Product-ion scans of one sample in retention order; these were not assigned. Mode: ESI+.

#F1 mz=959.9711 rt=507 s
m/z,norm. int.
957.9946,100
655.7350,19
758.3888,16
271.1049,15
366.9218,14
638.2104,13
439.7517,12
934.3099,12
371.9876,12
878.0625,12
360.8859,12
622.0823,12
269.9145,11
353.9612,11
866.4211,11
460.9621,11
450.1984,10
912.1857,10
462.9884,9
690.5892,9
757.3396,9
421.9237,8
832.5533,8
595.3828,8
800.2582,7
897.6259,7
681.3638,7
790.6899,7

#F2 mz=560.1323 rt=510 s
m/z,norm. int.
560.1328,100
225.0607,24
301.0595,19
358.0680,15
300.0628,14
287.0112,14
283.0566,9
303.0549,8
223.0608,8
226.0511,8
227.0449,8
376.0791,7
268.9941,7
307.0147,7
268.9747,7
224.0613,7
357.0640,6
228.0439,5
299.0700,5
363.0293,4
359.0688,4
228.0238,4
356.0662,4
558.5798,4
331.2194,4
402.0396,4
305.0120,4
285.0240,4

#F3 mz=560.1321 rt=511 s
m/z,norm. int.
560.1307,100
227.0425,14
358.0662,13
357.0680,11
225.0592,10
287.0078,9
301.0595,8
359.0663,8
224.0654,6
286.0145,5
285.0110,5
299.0617,5
223.0648,5
302.0622,5
288.0089,5
356.0680,5
268.9967,5
226.0436,5
229.0164,4
300.0625,4
228.0218,3
283.0482,3
271.9874,3
375.0821,2
304.0237,2
289.0035,2
208.0347,2
361.0201,2

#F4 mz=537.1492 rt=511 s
m/z,norm. int.
355.0699,100
285.0083,94
299.0610,79
225.0428,78
356.0699,40
223.0628,39
266.9986,35
281.0511,21
286.0099,20
357.0656,19
303.0204,19
268.9772,16
226.0417,16
301.0594,15
300.0627,13
287.0105,11
224.0688,11
359.0259,11
373.0848,10
207.0324,10
227.0256,8
267.9995,8
375.0761,7
283.0499,7
341.0233,7
360.0285,6
344.9742,6
297.0807,5

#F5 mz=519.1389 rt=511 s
m/z,norm. int.
299.0624,100
281.0523,50
283.0298,24
300.0580,24
344.9735,20
225.0393,16
239.0952,13
268.0007,11
301.0585,9
327.9604,9
359.0272,8
355.0626,6
345.9802,6
328.9525,5
282.0518,5
227.0272,5
323.1553,4
436.3885,4
300.2898,4
341.0183,4
517.4012,4
373.0783,4
346.9678,4
360.2593,4
326.9583,4
379.1848,4
416.0358,4
342.9203,3

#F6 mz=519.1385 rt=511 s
m/z,norm. int.
299.0616,100
300.0659,43
344.9734,41
326.9667,26
281.0528,23
225.0417,19
239.0989,18
327.9624,17
282.0554,14
301.0617,13
359.0274,11
345.9819,10
227.0206,10
265.0178,9
415.0352,9
283.0314,8
367.9878,7
355.0663,7
302.0522,6
516.4861,6
283.0549,6
362.9835,6
284.0233,5
516.3737,5
221.0909,5
283.2121,5
267.0027,5
399.0113,5

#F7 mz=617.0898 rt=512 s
m/z,norm. int.
559.1329,100
560.1309,44
561.1242,20
561.1516,15
225.0476,8
366.1621,6
538.9726,6
562.1302,6
284.8136,5
482.3281,5
541.1320,4
318.7946,4
485.1001,4
373.0753,4
359.0360,4
237.1372,4
360.0512,3
559.2947,3
348.2831,3
363.0291,3
562.0563,3
213.1072,3
360.0287,3
575.1353,3
306.9988,2

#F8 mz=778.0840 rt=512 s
m/z,norm. int.
693.9938,100
694.9811,29
400.9796,17
223.0635,15
355.0677,13
694.0432,11
242.2773,10
733.8857,9
419.9922,8
254.8239,8
664.9923,8
225.0411,8
289.0092,8
415.0660,8
475.0404,7
489.0428,7
561.1287,7
561.9659,7
559.1377,7
359.0178,6
489.0746,6
341.0136,6
408.8491,6
465.3574,6
449.9528,6
519.3123,6
239.2303,6
490.0966,6

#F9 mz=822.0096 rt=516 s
m/z,norm. int.
726.5981,100
766.4581,86
301.8063,84
538.4694,80
549.4786,79
663.5898,77
497.2482,73
360.7516,72
819.4205,72
760.5363,69
754.9641,68
819.5302,68
418.8629,63
575.4972,63
628.8434,61
410.8320,58
734.3458,58
748.8654,58
608.9962,55
451.3189,43
370.7462,39
567.1650,37
788.0399,33

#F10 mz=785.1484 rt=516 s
m/z,norm. int.
785.1501,100
417.0200,14
416.0521,13
584.7145,11
422.9881,10
299.8597,9
282.0531,9
431.0784,9
759.4202,8
549.4979,8
265.1789,8
269.0039,8
492.6774,7
417.0557,7
527.1980,7
540.5801,7
339.8126,7
485.1105,6
530.7653,6
286.0038,6
379.0747,6
347.9689,6
413.2065,6
575.5154,6
618.5695,6
373.0870,5
745.2613,5
255.0868,5

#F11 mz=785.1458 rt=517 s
m/z,norm. int.
785.1465,100
299.0629,13
415.0364,8
348.9767,6
490.0550,5
284.9995,5
417.0323,5
287.0114,5
300.0600,5
342.0226,5
489.0434,5
678.0356,4
360.0583,4
421.9841,4
421.0185,4
344.0129,4
359.0681,4
223.0620,4
224.0587,4
366.9942,4
383.1489,4
343.0253,4
747.9739,4
361.0084,3
358.0523,3
355.0636,3
491.0438,3
475.0196,3

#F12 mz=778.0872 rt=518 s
m/z,norm. int.
693.9944,100
415.0366,37
359.0319,23
355.0709,22
401.9857,13
400.9825,11
489.0587,11
283.0251,11
371.0982,10
357.0541,10
223.0661,10
341.0168,9
343.0089,9
418.9875,8
266.9994,8
225.0390,8
299.0590,8
429.0926,8
327.9536,8
356.0907,7
307.0934,7
289.2168,7
420.9958,7
541.9580,6
274.2056,6
304.0219,6
476.2177,6
246.1149,6

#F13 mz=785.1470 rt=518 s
m/z,norm. int.
785.1526,100
359.0354,11
360.0281,9
357.0684,7
343.0165,6
783.5751,6
299.2564,6
356.0717,5
402.9882,5
265.2526,5
347.9814,5
363.0166,5
732.3759,5
783.1506,5
361.0452,5
299.0764,5
429.0771,5
537.9606,5
589.1537,5
307.2699,5
458.7233,5
305.0206,4
475.1911,4
175.9929,4
459.2511,4
559.1492,4
281.0594,4
355.0647,4

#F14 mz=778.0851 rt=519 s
m/z,norm. int.
693.9911,100
694.9971,20
299.0609,16
415.0368,15
359.0366,11
357.0444,10
281.0443,9
355.0656,8
387.9651,7
239.0946,7
436.2179,7
358.3484,6
416.0439,6
740.2379,6
474.9949,6
418.9744,6
717.5107,6
688.5690,6
773.5173,5
223.0899,5
348.7512,5
303.9435,5
696.0366,5
200.8948,5
176.0641,5
393.3543,5
695.0795,5
366.7955,5

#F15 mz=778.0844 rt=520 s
m/z,norm. int.
693.9878,100
415.0389,24
359.0262,21
418.9933,19
694.9949,15
355.0717,13
299.0638,12
400.9908,10
535.9978,9
666.9384,8
344.9666,8
489.0573,8
430.7072,7
429.0805,7
356.0696,7
545.3419,7
696.9946,7
416.0396,6
297.0810,6
342.0184,6
619.1478,6
336.1309,6
424.6708,6
424.3089,6
371.0952,6
409.9427,5
432.9195,5
494.9974,5

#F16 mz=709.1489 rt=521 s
m/z,norm. int.
709.1480,100
357.0622,28
285.0042,21
488.2095,20
356.0731,17
359.0702,16
292.9491,16
340.2408,15
520.9539,14
320.0387,13
256.8205,13
665.6834,13
306.7690,12
199.1314,12
213.0076,12
435.2843,12
448.0017,12
691.4741,11
523.4777,10
359.0155,10
593.5661,10
363.8350,9
457.1075,9
433.9119,9
288.0688,8
432.0813,8
590.3682,8
707.4603,7

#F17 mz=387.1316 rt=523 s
m/z,norm. int.
299.0612,100
281.0501,28
300.0627,20
301.0597,13
283.0298,11
225.0409,8
284.0346,7
282.0503,6
285.0312,6
265.0189,4
209.0164,3
224.1070,3
268.9790,3
267.0190,3
310.0457,3
208.0321,2
266.9904,2
276.2326,2
299.1376,2

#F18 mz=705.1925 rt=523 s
m/z,norm. int.
355.0698,100
299.0625,57
223.0649,43
359.0287,40
356.0670,33
225.0395,32
429.0891,27
281.0505,26
360.0247,24
341.0174,20
300.0617,18
579.9895,18
301.0587,17
357.0728,14
285.0073,13
430.0891,10
226.0489,10
297.0788,10
431.0822,9
270.9892,8
298.9896,8
305.0140,8
361.0225,7
375.0846,7
342.0222,7
230.0211,7
282.0583,7
221.9693,6

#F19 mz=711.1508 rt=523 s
m/z,norm. int.
709.1492,100
711.1481,59
227.0380,6
209.9681,5
299.0500,5
302.0601,5
395.0131,4
372.1146,4
594.5477,4
223.0597,4
287.0063,4
709.2814,4
301.0632,4
442.8081,4
452.9949,4
431.0555,3
357.0667,3
551.4775,3
362.0415,3
452.1964,3
708.4916,3
479.3344,3
671.0061,3
406.3240,3
360.0620,3
611.4881,3
196.0961,3
562.0231,3

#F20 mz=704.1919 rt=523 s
m/z,norm. int.
355.0706,100
299.0623,77
223.0632,47
429.0873,36
225.0433,31
359.0287,28
356.0704,28
300.0625,27
281.0515,26
285.0118,23
357.0685,14
341.0182,13
301.0578,12
360.0333,11
371.1031,11
373.0847,10
430.0850,9
224.0624,8
267.0003,8
226.0400,7
374.0795,7
303.0224,5
227.0277,5
268.9759,5
286.0069,4
361.0336,4
372.0969,4
431.0816,4

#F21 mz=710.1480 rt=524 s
m/z,norm. int.
710.1492,100
223.0625,20
356.0686,10
300.0519,9
357.0572,8
431.0935,7
299.0596,7
363.0275,7
224.0663,7
229.9508,7
227.0230,6
359.0645,6
358.0735,5
401.1405,5
225.0663,5
611.5059,4
362.0256,4
591.5424,4
225.0390,4
268.9940,4
592.5501,4
649.0715,4
289.9113,4
355.0671,4
303.0656,4
707.8431,4
281.0476,4
301.0537,4

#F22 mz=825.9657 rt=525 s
m/z,norm. int.
825.9652,100
481.0709,9
822.0374,9
279.1570,9
326.7311,7
597.1041,6
693.9399,6
694.9568,6
335.9587,6
241.1798,5
635.0197,5
658.1940,5
418.7826,5
771.3944,5
258.8112,5
259.1189,4
581.9415,4
775.5744,4
536.8945,4
727.4194,4
785.4173,4
394.8292,3
505.2693,3

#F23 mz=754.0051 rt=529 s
m/z,norm. int.
711.9628,100
713.9698,44
712.9509,11
549.4932,10
304.1161,9
589.4020,9
243.9050,9
363.1898,9
694.3926,9
357.1826,8
586.9393,8
599.9489,8
751.4808,8
695.5776,7
488.3535,7
712.0890,7
354.0382,7
401.9841,7
709.0192,7
537.4069,6
563.1608,6
635.1171,5
444.2833,5
261.0119,5
559.9459,5
737.7313,5
414.2618,5
714.9539,5

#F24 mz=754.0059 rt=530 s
m/z,norm. int.
711.9540,100
713.9520,57
579.9214,20
712.0177,17
432.6941,15
385.2469,14
326.3057,14
200.0957,13
506.7429,13
246.9442,13
712.9642,12
691.0631,11
354.8101,10
338.8908,10
623.9141,10
653.3893,10
694.0112,10
399.1682,10
356.0796,9
430.6912,9
475.2405,9
715.4257,9
475.8854,8
504.5978,8
579.5379,8
692.2116,8
695.0735,7
473.8803,7

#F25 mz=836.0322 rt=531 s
m/z,norm. int.
807.9975,100
809.0020,22
549.7547,17
781.4998,16
672.9125,15
766.9925,15
810.0432,14
505.0969,14
540.2301,14
359.0308,14
675.9741,14
602.7857,13
643.1848,13
565.0471,13
739.4349,13
650.6912,12
417.0136,11
449.2233,11
587.4858,11
694.4365,11
433.4476,10
266.1479,10
453.8847,10
661.7354,10
803.4382,10
723.2581,9
742.3868,9
420.1950,9

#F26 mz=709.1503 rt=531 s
m/z,norm. int.
396.1961,100
705.5677,98
413.2579,97
431.0856,91
312.3392,89
357.0827,89
254.1396,81
263.0546,80
356.0666,80
359.0461,78
303.0187,77
691.1272,77
558.9025,76
550.8540,73
271.9862,72
267.0027,68
355.0761,68
401.2168,66
432.1049,66
611.4988,66
348.7495,64
373.0656,63
375.0820,63
273.2542,62
589.4833,62
311.0793,58
693.5401,58
256.8136,56

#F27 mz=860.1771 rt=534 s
m/z,norm. int.
701.4283,100
356.0667,82
571.2175,77
784.8754,61
651.0419,60
429.1675,59
691.4416,55
845.7054,52
648.4648,52
491.0524,51
379.1786,50
532.3177,49
433.0990,48
184.0703,46
465.9701,45
454.8555,43
612.8149,43
433.0484,42
594.9236,42
551.4203,37
564.5341,37
476.6700,36
692.1216,35
731.4706,34
257.9805,32
855.6850,30
749.8439,29
428.8552,27

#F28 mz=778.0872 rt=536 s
m/z,norm. int.
693.9923,100
695.0013,19
281.0522,12
299.0610,9
385.2363,7
699.7563,7
194.0902,6
309.1638,6
321.1848,6
574.4872,6
446.6638,6
250.0447,5
585.2728,5
694.0758,5
649.0554,5
363.1830,5
184.0736,5
223.0656,5
694.3640,5
227.0079,4
283.0550,4
636.4628,4
297.0851,4
359.0551,4
666.7729,4
711.4534,4
419.1572,4
426.1465,4

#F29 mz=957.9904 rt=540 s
m/z,norm. int.
958.0013,100
911.7824,17
384.7758,16
812.0222,16
554.5171,14
425.0317,13
899.5193,13
737.9672,13
333.8572,13
637.5779,12
499.8296,11
888.6554,11
415.0417,11
671.7609,10
475.3065,10
829.3557,10
176.0235,10
580.8773,9
955.7096,9
494.7945,9
837.7792,9
465.7443,9
748.9571,9
721.3561,9
465.3312,8
787.0664,8
832.5484,8
567.5636,8

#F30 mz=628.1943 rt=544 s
m/z,norm. int.
355.0698,100
299.0612,52
285.0098,44
223.0634,38
356.0706,34
359.0283,30
225.0421,30
357.0692,23
281.0497,16
341.0182,15
300.0623,15
266.9993,12
224.0641,11
360.0291,11
286.0103,9
373.0809,9
303.0214,9
287.0072,9
301.0617,6
226.0459,6
268.9777,6
361.0272,6
429.0877,5
342.0161,5
371.1007,5
358.0641,4
282.0492,4
227.0232,4

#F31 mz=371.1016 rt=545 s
m/z,norm. int.
285.0093,100
266.9977,54
299.0612,49
268.9780,43
286.0097,24
303.0182,17
300.0620,13
267.9983,12
283.0313,11
287.0075,11
281.0511,10
269.9804,10
304.0222,8
265.0189,7
301.0568,6
270.9721,6
282.0514,6
284.0307,4
251.9706,4
250.9667,3
240.9467,3
225.0399,2
305.0231,2
223.0629,2
232.9951,2
355.0698,2

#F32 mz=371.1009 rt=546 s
m/z,norm. int.
285.0092,100
268.9778,54
267.0014,43
300.0624,43
299.0656,43
303.0226,28
286.0088,25
283.0283,14
268.0005,14
225.0410,12
281.0490,12
287.0025,12
254.9589,9
227.0202,9
248.9871,8
284.0361,8
265.0171,6
301.0676,6
300.2676,6
282.0500,6
340.0399,6
342.0179,6
241.1463,6
279.9786,6
250.9692,6
281.1714,6
260.9577,5
276.1204,5

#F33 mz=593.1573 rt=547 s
m/z,norm. int.
285.0091,100
355.0709,99
286.0194,55
301.0524,40
303.0208,34
267.0007,34
268.9775,33
357.0690,30
368.8962,26
299.0571,26
281.0499,25
300.0626,24
590.3629,22
239.0958,21
400.9890,21
339.0523,21
419.9999,19
373.0902,18
270.9695,18
222.0826,17
225.0403,17
284.8214,17
203.0701,16
418.9950,15
344.9760,15
356.0706,15
268.0365,14
345.9683,14

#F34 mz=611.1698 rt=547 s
m/z,norm. int.
355.0690,100
285.0103,88
359.0270,36
223.0674,35
267.0001,32
299.0595,30
225.0430,25
373.0771,24
356.0699,23
357.0668,20
303.0230,17
281.0484,17
371.0990,16
300.0591,15
360.0255,14
268.9837,11
286.0062,11
268.0000,10
358.0663,10
341.0254,9
416.0401,9
227.0212,9
400.9806,7
224.0646,7
361.0271,7
268.0252,7
374.0696,7
377.0812,7

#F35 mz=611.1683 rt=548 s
m/z,norm. int.
355.0725,100
357.0660,52
356.0671,41
359.0296,39
285.0079,36
299.0634,31
223.0620,25
266.9977,25
371.0963,21
303.0177,16
227.0204,16
268.9736,14
360.0278,14
341.0221,13
225.0385,13
283.0397,12
286.0054,12
207.0333,12
373.0841,11
301.0550,11
281.0521,10
300.0601,10
226.0465,9
375.0744,9
324.9860,7
218.9544,7
374.0675,7
415.0296,7

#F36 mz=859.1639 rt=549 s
m/z,norm. int.
859.1624,100
415.0437,20
357.0682,16
359.0270,16
225.0439,15
417.0365,11
361.0431,9
419.0298,9
420.0074,8
633.1464,7
416.0423,7
360.0251,7
356.0716,6
298.0792,5
358.0406,5
400.9761,5
270.9728,5
493.0573,5
343.0216,4
346.9817,4
551.0067,4
732.9340,4
302.0604,4
363.9621,4
429.0904,4
342.0159,4
491.0522,4
650.0787,4

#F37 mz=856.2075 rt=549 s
m/z,norm. int.
415.0338,100
223.0623,89
355.0693,84
359.0335,82
357.0497,54
416.0343,53
344.9750,48
341.0163,47
285.0089,45
419.0017,38
283.0335,34
475.0095,32
300.0628,32
281.0562,31
371.0951,31
417.0328,28
489.0497,27
356.0618,27
490.0554,27
326.9763,25
431.0967,24
299.0554,22
491.0652,22
297.0750,22
361.0297,21
266.9992,21
430.0983,20
400.9865,20

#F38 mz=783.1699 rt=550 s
m/z,norm. int.
783.1664,100
357.0669,23
554.0131,20
356.0761,19
282.0441,17
400.7443,16
371.0948,16
383.2546,16
355.0667,15
600.5137,14
207.0332,14
299.0486,14
184.0792,13
224.0609,13
492.8543,12
286.8093,12
621.2052,12
429.0849,11
589.5176,11
590.9770,11
420.0009,10
630.9064,10
611.4887,10
256.8206,10
228.0434,9
561.1157,9
781.1994,9
558.8047,9

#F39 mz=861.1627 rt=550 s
m/z,norm. int.
859.1620,100
861.1653,70
640.3978,7
344.7904,6
417.0349,6
320.7643,6
636.1418,5
371.1007,5
476.9955,5
596.8686,5
499.9988,5
415.0239,5
478.9727,5
518.1921,5
859.2883,5
357.0692,4
374.1054,4
418.0202,4
633.1304,4
625.0663,4
634.1539,4
661.0688,4
347.0058,4
363.0331,4
371.4143,4
661.6979,4
859.4253,4
689.0810,4

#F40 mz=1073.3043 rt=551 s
m/z,norm. int.
355.0657,100
429.0862,64
299.0628,56
371.1066,39
359.0250,33
373.0859,29
430.0922,27
223.0719,19
524.4808,18
194.9928,16
357.0630,16
973.6634,15
990.8429,14
358.0763,13
282.0517,13
505.1123,12
497.2661,12
523.4565,11
288.0011,11
327.7363,11
446.1315,11
954.6985,11
961.5772,11
445.1086,11
712.5020,11
435.0418,10
679.4461,10
1054.0194,10

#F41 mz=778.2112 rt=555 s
m/z,norm. int.
355.0699,100
299.0612,58
223.0641,48
693.9916,44
356.0714,43
359.0260,31
225.0446,29
429.0878,24
300.0615,23
357.0690,17
285.0059,15
431.0893,14
430.0866,12
281.0527,11
360.0315,10
297.0847,9
341.0136,9
266.9962,8
373.0817,7
227.0411,7
374.0804,7
361.0304,6
224.0602,6
282.0553,5
358.0739,5
694.9995,4
284.0463,4
416.0409,4

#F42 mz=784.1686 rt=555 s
m/z,norm. int.
784.1658,100
357.0664,12
223.0650,11
355.0690,8
361.0335,7
358.0744,7
299.0674,6
225.0607,6
227.0342,5
356.0642,5
373.0894,4
342.0160,4
456.9983,4
224.0681,4
359.0561,4
375.0873,4
431.0815,4
356.0902,4
266.9887,3
301.0622,3
411.1660,3
172.9965,3
285.0112,3
341.0234,3
360.0378,3
430.0869,3
360.3169,3
225.0359,3

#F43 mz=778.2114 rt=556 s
m/z,norm. int.
693.9940,100
355.0704,75
299.0611,49
223.0636,30
429.0909,21
281.0515,20
359.0273,20
356.0675,17
285.0075,16
694.9943,15
430.0941,14
373.0843,13
357.0702,13
224.0692,12
300.0616,12
360.0344,10
371.1050,10
225.0658,9
225.0447,9
731.4515,6
470.0023,6
291.1611,6
342.7293,5
375.0740,5
341.0199,5
372.1075,5
301.0573,5
226.0476,5

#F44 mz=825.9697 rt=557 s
m/z,norm. int.
825.9661,100
241.0919,12
823.0045,9
478.1212,8
604.5328,8
416.1457,8
360.3189,8
671.6694,8
376.6985,7
822.1274,7
578.2682,7
609.4833,7
504.1148,7
823.0456,7
371.0888,7
487.0248,6
284.0493,6
477.0128,6
427.0255,6
422.9921,6
413.9661,5
433.0844,5
709.5089,5
810.2872,5
490.0480,5
695.9492,5
709.3723,5
519.7053,5

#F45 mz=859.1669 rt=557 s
m/z,norm. int.
859.1636,100
359.0281,11
417.0370,11
355.0686,9
299.0672,7
301.0604,7
223.0614,6
360.0347,5
363.8006,5
415.0389,5
357.0520,5
285.0077,4
343.0039,4
224.0645,4
431.0868,4
525.1785,4
421.9987,4
267.0014,4
491.0574,4
522.4014,4
418.9958,3
402.9799,3
416.0287,3
430.0836,3
432.0958,3
490.0544,3
282.0573,3
428.6789,3

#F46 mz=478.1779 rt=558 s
m/z,norm. int.
299.0597,100
225.0435,98
285.0101,70
281.0526,39
355.0680,33
286.0092,26
239.0926,24
356.0692,22
300.0622,18
221.0832,18
266.9994,16
283.0457,15
223.0591,15
251.9003,14
224.0622,14
282.0653,11
302.0652,11
226.0450,11
240.0892,10
441.2662,9
301.0633,9
265.0127,9
209.0107,9
303.0460,9
228.0379,8
415.1965,8
461.2541,8
253.8117,8

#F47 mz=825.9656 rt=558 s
m/z,norm. int.
825.9644,100
822.0112,17
254.9413,10
509.1586,10
690.6276,9
717.3258,9
314.8201,8
345.1361,8
216.0503,7
362.0716,7
566.9769,7
288.8294,7
359.0701,7
779.0915,7
376.0171,6
823.5677,6
534.9633,6
351.9610,6
491.0606,6
476.0134,6
581.9488,6
226.0289,5
321.2776,5
546.6442,5
664.2992,5
682.5564,5
467.3704,5
591.0329,4

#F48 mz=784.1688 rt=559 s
m/z,norm. int.
784.1684,100
355.0668,17
224.0639,8
430.0879,8
431.0796,8
287.0088,7
357.0666,7
360.0257,7
299.0587,6
361.0259,6
300.0609,5
344.0148,5
356.0714,5
702.4789,4
288.0134,4
342.0213,4
521.3719,4
221.1122,4
362.0323,4
624.2291,4
223.0439,4
373.0855,4
184.0726,4
191.1298,4
129.0345,4
761.6119,4
284.0638,3
501.1296,3

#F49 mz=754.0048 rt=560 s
m/z,norm. int.
711.9520,100
713.9553,62
712.9484,18
315.9265,12
715.0463,12
429.9585,11
563.4919,10
299.2163,10
306.0240,9
272.8392,8
401.9739,8
639.5461,8
365.2582,8
414.2668,7
709.0416,7
486.7720,7
487.2387,7
393.2966,6
218.8489,6
669.4411,6
375.8109,6
434.6866,6
305.2426,6
655.9844,6
366.9994,6
579.9319,6
336.0125,5
364.3663,5

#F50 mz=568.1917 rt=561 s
m/z,norm. int.
299.0650,100
237.0786,84
355.0734,34
285.0101,33
225.0387,25
356.0706,19
281.0474,19
357.0636,18
223.0619,17
301.0618,13
267.9998,12
415.0420,12
286.0169,12
361.0268,11
344.9757,11
227.0303,10
300.0610,10
238.0799,10
359.0286,10
341.0191,10
283.0471,9
303.0151,9
228.0279,8
427.1595,8
226.0437,8
239.0803,8
282.0498,7
310.3093,7

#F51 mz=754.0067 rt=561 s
m/z,norm. int.
711.9558,100
713.9655,18
712.0366,14
714.9464,12
716.4283,12
713.4643,10
496.1951,10
635.1622,9
360.3277,9
708.0187,8
549.7103,8
260.0500,8
473.2943,8
586.1489,8
413.0935,7
438.2199,7
367.2456,7
612.0215,7
342.7692,7
233.2233,7
296.7873,7
576.8375,7
313.2839,6
659.4832,6
712.9843,6
544.0647,6
597.9399,6
284.8173,6

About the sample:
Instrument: maXis
Run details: run type: blank; method: C18 reversed phase, ESI, maXis Q-TOF
Dataset: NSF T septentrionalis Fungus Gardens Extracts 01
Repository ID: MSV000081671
